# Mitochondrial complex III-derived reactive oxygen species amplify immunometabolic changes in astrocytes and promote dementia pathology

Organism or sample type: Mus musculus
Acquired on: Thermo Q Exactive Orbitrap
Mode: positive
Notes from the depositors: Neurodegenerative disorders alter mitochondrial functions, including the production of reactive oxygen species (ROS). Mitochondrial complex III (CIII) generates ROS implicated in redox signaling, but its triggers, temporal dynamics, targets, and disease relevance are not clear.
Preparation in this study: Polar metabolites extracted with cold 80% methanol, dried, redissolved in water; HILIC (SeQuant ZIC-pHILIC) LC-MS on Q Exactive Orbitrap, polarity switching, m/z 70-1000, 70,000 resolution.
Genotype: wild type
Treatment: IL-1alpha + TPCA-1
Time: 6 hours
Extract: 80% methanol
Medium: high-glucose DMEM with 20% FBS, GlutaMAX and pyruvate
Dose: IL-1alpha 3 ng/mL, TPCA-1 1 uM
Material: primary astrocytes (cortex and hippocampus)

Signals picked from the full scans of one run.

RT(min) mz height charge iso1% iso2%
14.41 192.005 4.1e4 - - -
14.41 181.014 3.5e4 - - -
14.43 564.997 1.6e5 1 27 -
14.43 186.016 7.0e4 - - -
14.43 822.844 5.2e4 - - -
14.43 990.912 4.4e4 - - -
14.45 719.914 1.2e5 1 24 25
14.47 179.009 4.1e4 - - -
14.47 453.863 3.3e4 - - -
14.50 244.023 1.7e5 1 14 15
14.50 621.939 1.7e5 1 21 23
14.50 137.983 1.5e5 - - -
14.50 133.027 1.3e5 - - -
14.50 257.932 7.8e4 - - -
14.50 248.021 5.2e4 - - -
14.50 379.895 4.4e4 - - -
14.50 256.927 4.0e4 - - -
14.50 202.997 3.8e4 - - -
14.50 746.852 3.5e4 - - -
14.50 304.905 3.4e4 - - -
14.52 374.940 9.5e4 - - -
14.52 252.976 7.9e4 - - -
14.52 431.890 6.6e4 - - -
14.52 253.046 5.2e4 - - -
14.52 436.844 4.6e4 - - -
14.52 448.908 4.4e4 - - -
14.52 224.991 3.5e4 - - -
14.54 142.938 2.8e5 - - -
14.54 239.138 2.4e5 - - -
14.54 183.965 1.8e5 - - -
14.54 357.923 1.1e5 1 20 -
14.54 262.887 1.1e5 - - -
14.56 300.973 1.1e5 - - -
14.56 278.909 5.4e4 - - -
14.56 414.872 5.3e4 - - -
14.60 155.079 7.2e4 - - -
14.60 164.920 3.7e4 - - -
14.62 436.856 3.6e4 - - -
14.64 262.897 3.8e4 - - -
14.67 546.986 3.1e5 1 19 9
14.67 522.987 2.1e5 1 19 9
14.67 625.919 7.2e4 - - -
14.69 603.937 2.5e5 1 17 15
14.69 701.913 1.2e5 - - -
14.71 507.959 9.7e4 - - -
14.71 527.940 8.3e4 - - -
14.73 115.086 3.9e5 - - -
14.73 365.048 6.3e4 - - -
14.73 310.008 5.0e4 - - -
14.75 723.892 6.1e4 - - -
14.75 697.986 3.5e4 - - -
14.79 264.053 6.5e4 - - -
14.81 251.159 1.6e5 1 12 -
14.81 189.134 8.1e4 - - -
14.81 274.040 4.9e4 - - -
14.81 230.990 3.4e4 - - -
14.84 297.056 4.4e5 1 17 13
14.84 354.006 2.6e5 1 19 13
14.84 275.024 2.4e5 1 17 14
14.84 256.029 1.2e5 - - -
14.84 297.006 1.0e5 1 17 16
14.84 432.939 9.5e4 - - -
14.84 375.988 6.2e4 - - -
14.84 362.984 5.4e4 - - -
14.84 407.029 4.1e4 - - -
14.84 508.934 3.9e4 - - -
14.86 410.957 1.4e5 1 19 -
14.86 414.883 1.1e5 - - -
14.86 322.992 7.6e4 - - -
14.86 334.962 4.3e4 - - -
14.88 236.998 1.8e5 - - -
14.88 163.107 5.4e4 - - -
14.88 530.917 3.8e4 - - -
14.92 357.933 1.5e5 - - -
14.92 384.966 4.0e4 - - -
14.96 436.866 7.0e4 - - -
14.96 161.120 5.8e4 - - -
14.96 118.082 5.3e4 - - -
15.01 379.915 1.1e5 - - -
15.01 181.028 9.1e4 - - -
15.01 306.075 4.6e4 - - -
15.03 714.808 6.3e4 - - -
15.03 222.055 4.2e4 - - -
15.05 300.891 6.1e4 - - -
15.07 380.857 6.3e4 - - -
15.07 779.517 5.7e4 - - -
15.07 118.082 5.2e4 - - -
15.07 779.425 4.9e4 - - -
15.09 300.983 1.9e5 - - -
15.09 162.125 8.0e4 - - -
15.09 281.074 4.9e4 - - -
15.09 281.938 3.3e4 - - -
15.12 183.110 3.0e5 1 7 -
15.12 161.134 6.7e4 - - -
15.12 714.892 4.4e4 - - -
15.14 340.062 1.1e5 - - -
15.14 240.924 9.6e4 - - -
15.14 161.135 8.2e4 - - -
15.14 458.847 6.4e4 - - -
15.18 142.948 4.3e5 - - -
